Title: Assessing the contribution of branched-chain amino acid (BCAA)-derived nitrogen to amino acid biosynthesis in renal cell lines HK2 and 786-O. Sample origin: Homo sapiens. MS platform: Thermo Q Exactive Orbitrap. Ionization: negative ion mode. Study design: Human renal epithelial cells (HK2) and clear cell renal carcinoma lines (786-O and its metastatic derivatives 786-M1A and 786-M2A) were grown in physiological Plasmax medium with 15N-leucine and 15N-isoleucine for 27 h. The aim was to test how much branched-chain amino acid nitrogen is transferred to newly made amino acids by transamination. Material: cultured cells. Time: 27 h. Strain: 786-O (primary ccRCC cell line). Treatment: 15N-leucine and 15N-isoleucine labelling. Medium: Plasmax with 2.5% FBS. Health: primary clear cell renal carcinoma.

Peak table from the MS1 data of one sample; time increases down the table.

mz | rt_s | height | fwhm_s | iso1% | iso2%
273.083 | 158 | 1.9e5 | 5 | - | -
272.014 | 158 | 1.7e5 | 5 | - | -
152.986 | 158 | 1.6e5 | 14 | - | -
124.991 | 158 | 1.1e5 | 5 | - | -
394.168 | 158 | 1.0e5 | 4 | - | -
75.007 | 158 | 9.7e4 | 13 | - | -
140.071 | 158 | 9.3e4 | 9 | - | -
134.865 | 158 | 9.0e4 | 5 | - | -
145.050 | 158 | 8.8e4 | 6 | - | -
131.071 | 158 | 8.1e4 | 15 | - | -
89.043 | 158 | 7.3e4 | 20 | - | -
91.996 | 158 | 5.0e4 | 7 | - | -
411.088 | 158 | 4.8e4 | 6 | - | -
153.071 | 159 | 8.0e5 | 6 | - | -
138.086 | 159 | 6.6e5 | 5 | - | -
133.991 | 159 | 6.4e5 | 5 | - | -
85.029 | 159 | 4.8e5 | 9 | - | -
245.056 | 159 | 4.1e5 | 10 | - | -
203.049 | 159 | 3.3e5 | 5 | - | -
388.146 | 159 | 3.2e5 | 5 | - | -
136.070 | 159 | 2.9e5 | 5 | - | -
411.134 | 159 | 2.8e5 | 5 | - | -
134.047 | 159 | 2.6e5 | 7 | - | -
219.101 | 159 | 1.4e5 | 6 | - | -
82.070 | 159 | 1.2e5 | 5 | - | -
227.070 | 159 | 7.6e4 | 9 | - | -
158.082 | 159 | 7.2e4 | 7 | - | -
372.125 | 159 | 5.1e4 | 6 | - | -
125.899 | 160 | 2.7e5 | 26 | - | -
311.028 | 160 | 2.3e5 | 10 | - | -
435.024 | 160 | 2.2e5 | 10 | - | -
137.035 | 160 | 1.6e5 | 9 | - | -
162.022 | 160 | 1.3e5 | 5 | - | -
351.020 | 161 | 1.4e5 | 9 | - | -
126.952 | 161 | 5.9e4 | 6 | - | -
267.125 | 161 | 5.6e4 | 4 | - | -
416.991 | 163 | 1.1e5 | 5 | - | -
454.316 | 163 | 7.5e4 | 6 | - | -
187.060 | 163 | 5.0e4 | 4 | - | -
249.170 | 164 | 9.7e4 | 211 | - | -
279.069 | 164 | 6.6e4 | 5 | - | -
143.915 | 164 | 5.6e4 | 32 | - | -
87.008 | 165 | 4.6e5 | 18 | - | -
88.040 | 165 | 1.1e5 | 6 | - | -
76.970 | 166 | 1.8e5 | 12 | - | -
424.174 | 166 | 7.6e4 | 17 | - | -
199.133 | 166 | 6.0e4 | 198 | - | -
452.013 | 168 | 7.7e4 | 17 | - | -
105.936 | 169 | 7.2e5 | 7 | - | -
89.024 | 169 | 3.9e5 | 9 | - | -
294.764 | 169 | 5.2e4 | 17 | - | -
127.040 | 169 | 5.2e4 | 12 | - | -
163.076 | 169 | 5.1e4 | 8 | - | -
195.032 | 170 | 7.0e4 | 14 | - | -
241.088 | 170 | 5.7e4 | 16 | - | -
392.068 | 172 | 6.0e5 | 16 | 15 | 6
88.040 | 172 | 2.1e5 | 17 | - | -
426.285 | 172 | 1.9e5 | 22 | 30 | -
132.012 | 172 | 1.5e5 | 16 | - | -
346.048 | 172 | 1.3e5 | 16 | - | -
321.080 | 172 | 8.1e4 | 17 | - | -
244.099 | 172 | 5.9e4 | 13 | - | -
456.234 | 172 | 5.5e4 | 13 | - | -
125.900 | 173 | 2.5e5 | 40 | - | -
298.028 | 173 | 2.4e5 | 14 | 11 | 96
322.076 | 173 | 2.4e5 | 18 | 17 | -
189.033 | 173 | 1.3e5 | 18 | - | -
470.044 | 173 | 8.8e4 | 16 | - | -
459.194 | 173 | 7.9e4 | 12 | - | -
138.019 | 174 | 7.0e5 | 26 | - | -
240.084 | 174 | 5.7e5 | 16 | - | -
262.066 | 174 | 1.8e5 | 17 | 16 | -
219.100 | 174 | 1.4e5 | 10 | - | -
94.993 | 174 | 7.5e4 | 15 | - | -
122.032 | 174 | 7.4e4 | 262 | - | -
135.945 | 174 | 4.7e4 | 90 | - | -
302.059 | 174 | 4.6e4 | 13 | - | -
303.080 | 175 | 2.7e5 | 16 | 12 | -
146.082 | 175 | 2.4e5 | 17 | - | -
218.135 | 175 | 1.3e5 | 13 | - | -
368.030 | 175 | 1.1e5 | 18 | - | -
218.068 | 175 | 1.1e5 | 18 | - | -
318.028 | 175 | 9.1e4 | 17 | - | -
211.133 | 175 | 7.3e4 | 214 | - | -
219.207 | 175 | 4.9e4 | 50 | - | -
130.050 | 178 | 2.7e5 | 18 | - | -
110.975 | 178 | 1.5e5 | 18 | - | -
82.954 | 178 | 1.4e5 | 5 | - | -
218.111 | 178 | 1.3e5 | 20 | - | -
218.072 | 178 | 8.7e4 | 16 | - | -
144.030 | 178 | 8.3e4 | 24 | - | -
94.993 | 178 | 7.1e4 | 16 | - | -
180.033 | 178 | 6.0e4 | 23 | - | -
292.139 | 178 | 4.7e4 | 9 | - | -
129.092 | 179 | 4.5e5 | 5 | - | -
311.168 | 181 | 5.6e4 | 187 | - | -
154.947 | 182 | 5.6e5 | 22 | - | -
170.996 | 182 | 3.8e5 | 34 | - | -
144.975 | 182 | 2.7e5 | 25 | - | -
148.007 | 182 | 8.3e4 | 17 | - | -
149.060 | 182 | 6.4e4 | 191 | - | -
243.080 | 183 | 2.3e5 | 16 | 17 | -
205.831 | 183 | 2.1e5 | 209 | - | -
166.017 | 185 | 4.0e5 | 17 | - | -
206.949 | 185 | 1.1e5 | 188 | - | -
190.071 | 185 | 9.8e4 | 16 | - | -
162.959 | 186 | 2.9e5 | 190 | - | -
115.003 | 186 | 1.2e5 | 23 | - | -
332.858 | 186 | 5.9e4 | 29 | - | -
256.919 | 186 | 5.0e4 | 17 | - | -
330.860 | 187 | 5.2e4 | 33 | - | -
144.975 | 189 | 2.9e5 | 16 | - | -
90.971 | 189 | 2.8e5 | 50 | - | -
134.047 | 189 | 2.7e5 | 20 | - | -
334.895 | 189 | 2.3e5 | 43 | - | -
216.087 | 189 | 2.2e5 | 18 | 12 | -
116.035 | 189 | 1.7e5 | 14 | - | -
84.951 | 189 | 9.9e4 | 16 | - | -
161.064 | 189 | 4.7e4 | 19 | - | -
158.850 | 189 | 4.6e4 | 31 | - | -
82.954 | 190 | 2.7e5 | 16 | - | -
167.931 | 190 | 1.3e5 | 18 | - | -
169.928 | 190 | 5.6e4 | 10 | - | -
294.903 | 191 | 2.0e5 | 135 | - | -
272.921 | 191 | 6.0e4 | 120 | - | -
197.031 | 192 | 6.3e5 | 40 | - | -
160.061 | 192 | 5.9e5 | 18 | - | -
154.947 | 192 | 5.9e5 | 16 | - | -
116.035 | 192 | 2.0e5 | 13 | - | -
310.901 | 192 | 9.8e4 | 33 | - | -
196.028 | 192 | 7.2e4 | 17 | - | -
343.071 | 192 | 5.3e4 | 17 | - | -
152.035 | 194 | 2.1e5 | 46 | - | -
181.050 | 194 | 1.2e5 | 18 | - | -
188.939 | 195 | 1.5e5 | 190 | - | -
400.867 | 195 | 1.3e5 | 57 | - | -
312.913 | 195 | 1.1e5 | 88 | - | -
94.992 | 196 | 6.0e4 | 8 | - | -
377.982 | 196 | 5.3e4 | 41 | - | -
219.185 | 198 | 8.3e4 | 27 | - | -
268.923 | 198 | 7.2e4 | 85 | - | -
94.029 | 199 | 8.3e4 | 41 | - | -
292.890 | 199 | 5.1e4 | 33 | - | -
107.934 | 200 | 2.9e5 | 13 | - | -
187.041 | 200 | 1.3e5 | 14 | - | -
222.043 | 201 | 4.8e4 | 15 | - | -
310.877 | 203 | 5.1e4 | 45 | - | -
75.008 | 204 | 1.2e5 | 22 | - | -
440.859 | 204 | 4.9e4 | 36 | - | -
228.931 | 205 | 3.9e5 | 144 | - | -
156.963 | 205 | 7.5e4 | 17 | - | -
76.970 | 207 | 2.2e5 | 47 | - | -
138.019 | 208 | 6.3e5 | 5 | - | -
219.184 | 208 | 8.4e4 | 58 | - | -
314.929 | 208 | 5.1e4 | 55 | - | -
125.900 | 209 | 2.2e5 | 8 | - | -
244.905 | 209 | 5.0e4 | 79 | - | -
171.960 | 209 | 4.9e4 | 99 | - | -
313.930 | 212 | 3.1e5 | 64 | - | -
101.980 | 212 | 9.1e4 | 37 | - | -
219.166 | 213 | 5.8e4 | 19 | - | -
165.894 | 213 | 5.8e4 | 28 | - | -
201.012 | 216 | 5.9e4 | 21 | - | -
138.019 | 217 | 6.8e5 | 23 | - | -
135.066 | 217 | 4.7e5 | 5 | - | -
235.953 | 218 | 5.1e5 | 37 | - | -
237.950 | 218 | 5.1e4 | 29 | - | -
249.048 | 219 | 4.7e5 | 13 | 10 | -
129.032 | 219 | 3.8e5 | 6 | - | -
204.063 | 219 | 2.2e5 | 17 | 11 | -
147.045 | 219 | 1.7e5 | 13 | - | -
375.999 | 219 | 8.8e4 | 14 | - | -
306.057 | 219 | 8.3e4 | 13 | - | -
415.992 | 219 | 7.5e4 | 13 | - | -
310.028 | 219 | 7.1e4 | 14 | - | -
481.963 | 219 | 6.3e4 | 13 | - | -
105.936 | 221 | 6.6e5 | 62 | - | -
338.036 | 221 | 3.2e5 | 13 | 12 | 7
107.934 | 221 | 3.2e5 | 112 | - | -
351.132 | 221 | 2.9e5 | 12 | 18 | -
125.900 | 221 | 2.3e5 | 23 | - | -
248.053 | 221 | 1.4e5 | 18 | - | -
140.010 | 221 | 5.7e4 | 19 | - | -
94.993 | 221 | 5.5e4 | 12 | - | -
276.038 | 221 | 5.4e4 | 8 | - | -
236.952 | 221 | 5.0e4 | 31 | - | -
416.013 | 221 | 4.7e4 | 9 | - | -
123.902 | 222 | 7.8e5 | 65 | - | -
135.066 | 222 | 6.4e5 | 9 | 6 | -
115.003 | 222 | 2.0e5 | 44 | - | -
76.970 | 222 | 1.9e5 | 6 | - | -
94.038 | 222 | 1.6e5 | 24 | - | -
91.040 | 222 | 1.0e5 | 30 | - | -
239.039 | 222 | 6.9e4 | 14 | - | -
223.797 | 222 | 6.1e4 | 166 | - | -
215.837 | 222 | 5.0e4 | 23 | - | -
221.799 | 222 | 4.9e4 | 114 | - | -
85.029 | 223 | 2.2e5 | 141 | - | -
315.095 | 223 | 7.8e4 | 15 | - | -
121.029 | 225 | 7.4e5 | 59 | - | -
129.038 | 225 | 2.5e5 | 8 | - | -
111.020 | 227 | 2.8e5 | 10 | - | -
98.024 | 228 | 2.2e5 | 31 | - | -
93.019 | 228 | 6.1e4 | 197 | - | -
219.210 | 228 | 5.2e4 | 13 | - | -
219.143 | 228 | 5.1e4 | 16 | - | -
295.973 | 228 | 4.6e4 | 23 | - | -
76.970 | 230 | 1.9e5 | 10 | - | -
219.185 | 230 | 9.9e4 | 111 | - | -
126.905 | 230 | 9.5e4 | 29 | - | -
128.040 | 230 | 5.0e4 | 13 | - | -
129.032 | 231 | 8.2e5 | 19 | 7 | -
301.999 | 231 | 2.3e5 | 23 | - | -
112.017 | 231 | 7.3e4 | 9 | - | -
190.009 | 231 | 5.8e4 | 20 | - | -
146.045 | 232 | 8.1e5 | 10 | - | -
213.012 | 232 | 1.9e5 | 23 | - | -
80.917 | 232 | 1.6e5 | 85 | - | -
94.993 | 232 | 5.5e4 | 8 | - | -
255.981 | 232 | 4.8e4 | 22 | - | -
298.046 | 232 | 4.6e4 | 194 | - | -
379.977 | 232 | 4.6e4 | 19 | - | -
144.975 | 234 | 2.8e5 | 38 | - | -
212.017 | 234 | 4.8e4 | 14 | - | -
131.084 | 235 | 4.9e5 | 8 | - | -
129.092 | 235 | 4.8e5 | 88 | - | -
150.017 | 235 | 1.8e5 | 21 | - | -
156.007 | 235 | 9.3e4 | 22 | - | -
279.059 | 235 | 4.6e4 | 12 | - | -
111.020 | 236 | 3.2e5 | 11 | - | -
155.009 | 236 | 3.2e5 | 21 | - | -
176.816 | 236 | 1.9e5 | 48 | - | -
177.033 | 236 | 5.8e4 | 57 | - | -
273.882 | 236 | 4.8e4 | 15 | - | -
154.947 | 237 | 6.2e5 | 24 | - | -
217.082 | 237 | 6.2e4 | 22 | - | -
312.010 | 237 | 5.7e4 | 130 | - | -
178.814 | 239 | 2.3e5 | 82 | - | -
195.905 | 239 | 1.4e5 | 146 | - | -
140.986 | 239 | 7.2e4 | 21 | - | -
102.056 | 240 | 2.1e5 | 36 | - | -
94.993 | 240 | 6.4e4 | 9 | - | -
131.090 | 241 | 8.6e4 | 6 | - | -
208.028 | 243 | 2.9e5 | 23 | 8 | -
125.900 | 243 | 2.5e5 | 18 | - | -
168.049 | 243 | 8.0e4 | 198 | - | -
154.947 | 244 | 6.9e5 | 18 | - | -
138.019 | 244 | 6.5e5 | 19 | - | -
134.864 | 244 | 6.4e4 | 66 | - | -
192.911 | 244 | 5.1e4 | 121 | - | -
196.902 | 244 | 4.7e4 | 33 | - | -
76.970 | 245 | 2.2e5 | 12 | - | -
272.882 | 245 | 2.0e5 | 140 | - | -
235.081 | 245 | 1.1e5 | 26 | - | -
144.030 | 245 | 6.5e4 | 23 | - | -
103.015 | 245 | 5.5e4 | 13 | - | -
216.061 | 248 | 8.1e4 | 37 | - | -
219.139 | 248 | 5.2e4 | 60 | - | -
148.049 | 248 | 5.1e4 | 22 | - | -
98.024 | 249 | 2.6e5 | 13 | - | -
187.072 | 249 | 7.0e4 | 30 | - | -
305.049 | 250 | 2.8e5 | 36 | - | -
147.049 | 250 | 2.4e5 | 28 | - | -
171.076 | 250 | 1.9e5 | 40 | - | -
284.160 | 250 | 1.7e5 | 15 | - | -
285.157 | 250 | 1.7e5 | 15 | - | -
96.984 | 250 | 6.7e4 | 203 | - | -
104.035 | 250 | 6.4e4 | 28 | - | -
94.993 | 250 | 5.9e4 | 14 | - | -
173.081 | 250 | 5.1e4 | 44 | - | -
123.902 | 251 | 7.1e5 | 20 | - | -
183.081 | 251 | 3.9e5 | 5 | - | -
320.010 | 251 | 1.6e5 | 26 | 17 | -
132.867 | 251 | 1.0e5 | 68 | - | -
168.027 | 251 | 9.0e4 | 26 | - | -
219.207 | 251 | 5.0e4 | 24 | - | -
98.024 | 254 | 2.9e5 | 35 | - | -
125.900 | 254 | 2.5e5 | 17 | - | -
231.023 | 254 | 2.5e5 | 31 | - | -
160.061 | 255 | 6.3e4 | 27 | - | -
160.097 | 255 | 4.7e4 | 13 | - | -
138.019 | 257 | 6.6e5 | 12 | - | -
202.108 | 258 | 4.8e4 | 22 | - | -
124.991 | 259 | 1.8e5 | 22 | - | -
192.033 | 259 | 1.4e5 | 27 | - | -
189.040 | 259 | 5.0e4 | 25 | - | -
194.905 | 260 | 8.4e5 | 155 | - | -
144.975 | 260 | 2.9e5 | 26 | - | -
78.919 | 260 | 1.3e5 | 119 | - | -
123.902 | 263 | 7.2e5 | 5 | - | -
154.947 | 263 | 7.2e5 | 6 | - | -
94.992 | 263 | 5.8e4 | 5 | - | -
183.015 | 263 | 4.7e4 | 125 | - | -
173.957 | 266 | 4.1e5 | 120 | - | -
125.900 | 266 | 2.6e5 | 43 | - | -
234.921 | 266 | 9.5e4 | 107 | - | -
206.046 | 266 | 7.0e4 | 193 | - | -
180.066 | 266 | 6.5e4 | 212 | - | -
330.170 | 266 | 4.7e4 | 68 | - | -
123.902 | 267 | 6.9e5 | 7 | - | -
178.071 | 267 | 3.0e5 | 18 | - | -
170.996 | 268 | 5.0e5 | 52 | - | -
116.071 | 268 | 2.4e5 | 18 | - | -
138.019 | 270 | 6.6e5 | 19 | - | -
283.163 | 270 | 6.4e4 | 17 | - | -
117.928 | 271 | 8.3e4 | 128 | - | -
95.980 | 272 | 3.3e5 | 12 | - | -
128.035 | 272 | 2.9e5 | 40 | - | -
174.954 | 272 | 2.6e5 | 120 | - | -
131.090 | 272 | 2.4e5 | 22 | 7 | -
304.052 | 272 | 2.0e5 | 37 | - | -
170.079 | 272 | 1.0e5 | 23 | - | -
215.066 | 272 | 1.0e5 | 43 | - | -
169.065 | 272 | 9.5e4 | 243 | - | -
140.978 | 272 | 9.3e4 | 192 | - | -
174.961 | 272 | 6.4e4 | 105 | - | -
121.029 | 273 | 7.1e5 | 48 | - | -
80.916 | 273 | 1.7e5 | 64 | - | -
156.066 | 273 | 8.4e4 | 176 | - | -
123.902 | 275 | 7.2e5 | 50 | - | -
76.970 | 275 | 2.3e5 | 39 | - | -
214.070 | 275 | 1.0e5 | 63 | - | -
219.142 | 275 | 5.0e4 | 40 | - | -
129.092 | 276 | 4.5e5 | 9 | - | -
109.052 | 276 | 6.2e4 | 111 | - | -
184.967 | 277 | 1.9e5 | 197 | - | -
302.116 | 283 | 7.5e4 | 14 | - | -
301.119 | 283 | 5.7e4 | 14 | - | -
232.025 | 285 | 8.1e4 | 18 | - | -
150.039 | 285 | 7.1e4 | 18 | - | -
233.020 | 286 | 1.1e5 | 17 | - | -
157.025 | 286 | 1.0e5 | 32 | - | -
130.095 | 286 | 4.6e4 | 19 | - | -
188.035 | 288 | 1.3e5 | 18 | - | -
113.035 | 288 | 7.3e4 | 31 | - | -
319.076 | 288 | 6.9e4 | 13 | - | -
116.928 | 289 | 5.8e5 | 57 | - | -
322.008 | 289 | 1.8e5 | 21 | - | -
156.943 | 289 | 8.9e4 | 193 | - | -
292.891 | 289 | 7.3e4 | 75 | - | -
411.088 | 289 | 5.5e4 | 94 | - | -
121.050 | 289 | 4.9e4 | 15 | - | -
138.019 | 291 | 6.7e5 | 30 | - | -
102.056 | 291 | 2.1e5 | 36 | - | -
76.970 | 295 | 2.2e5 | 14 | - | -
98.024 | 297 | 2.0e5 | 23 | - | -
283.077 | 299 | 1.2e5 | 37 | - | -
215.022 | 299 | 9.9e4 | 22 | - | -
151.025 | 303 | 2.3e5 | 23 | - | -
76.970 | 303 | 2.3e5 | 19 | - | -
476.984 | 303 | 7.8e4 | 29 | - | -
100.040 | 303 | 6.0e4 | 160 | - | -
147.029 | 303 | 5.2e4 | 80 | - | -
414.169 | 303 | 4.9e4 | 19 | - | -
424.171 | 303 | 4.7e4 | 15 | - | -
125.900 | 304 | 2.5e5 | 13 | - | -
265.056 | 304 | 2.4e5 | 26 | 16 | -
451.135 | 304 | 9.1e4 | 17 | - | -
513.109 | 304 | 5.7e4 | 22 | - | -
225.064 | 306 | 7.8e5 | 23 | 13 | -
331.028 | 306 | 2.2e5 | 26 | 15 | -
579.081 | 306 | 7.0e4 | 18 | - | -
204.079 | 306 | 6.0e4 | 17 | - | -
244.984 | 306 | 4.6e4 | 17 | - | -
429.153 | 307 | 1.7e5 | 14 | 32 | -
116.050 | 307 | 1.5e5 | 18 | - | -
473.117 | 307 | 8.2e4 | 19 | - | -
138.019 | 308 | 6.5e5 | 8 | - | -
105.936 | 308 | 6.3e5 | 45 | - | -
288.059 | 308 | 1.7e5 | 22 | - | -
94.038 | 308 | 1.6e5 | 158 | - | -
164.035 | 308 | 1.6e5 | 130 | - | -
371.020 | 308 | 1.6e5 | 28 | 15 | -
172.142 | 308 | 7.3e4 | 217 | - | -
542.956 | 308 | 5.5e4 | 32 | - | -
377.047 | 309 | 1.5e5 | 19 | - | -
120.045 | 309 | 5.4e4 | 187 | - | -
436.992 | 311 | 1.3e5 | 29 | - | -
180.033 | 311 | 6.6e4 | 28 | - | -
154.947 | 312 | 7.7e5 | 20 | - | -
95.980 | 312 | 3.3e5 | 36 | - | -
310.901 | 312 | 1.4e5 | 118 | - | -
155.946 | 312 | 1.1e5 | 118 | - | -
138.019 | 313 | 6.8e5 | 19 | - | -
129.092 | 313 | 4.7e5 | 51 | - | -
125.900 | 316 | 2.3e5 | 8 | - | -
264.160 | 317 | 6.3e4 | 222 | - | -
149.045 | 319 | 7.0e4 | 40 | - | -
105.936 | 321 | 5.0e5 | 24 | - | -
95.980 | 321 | 3.1e5 | 8 | - | -
78.919 | 321 | 2.5e5 | 5 | - | -
125.900 | 321 | 1.6e5 | 5 | - | -
105.019 | 321 | 1.5e5 | 41 | - | -
94.993 | 321 | 6.0e4 | 9 | - | -
123.902 | 324 | 4.9e5 | 17 | - | -
76.970 | 324 | 2.3e5 | 17 | - | -
131.084 | 324 | 1.5e5 | 33 | - | -
80.916 | 325 | 4.6e5 | 9 | - | -
117.068 | 325 | 1.7e5 | 12 | - | -
78.919 | 326 | 4.5e5 | 5 | - | -
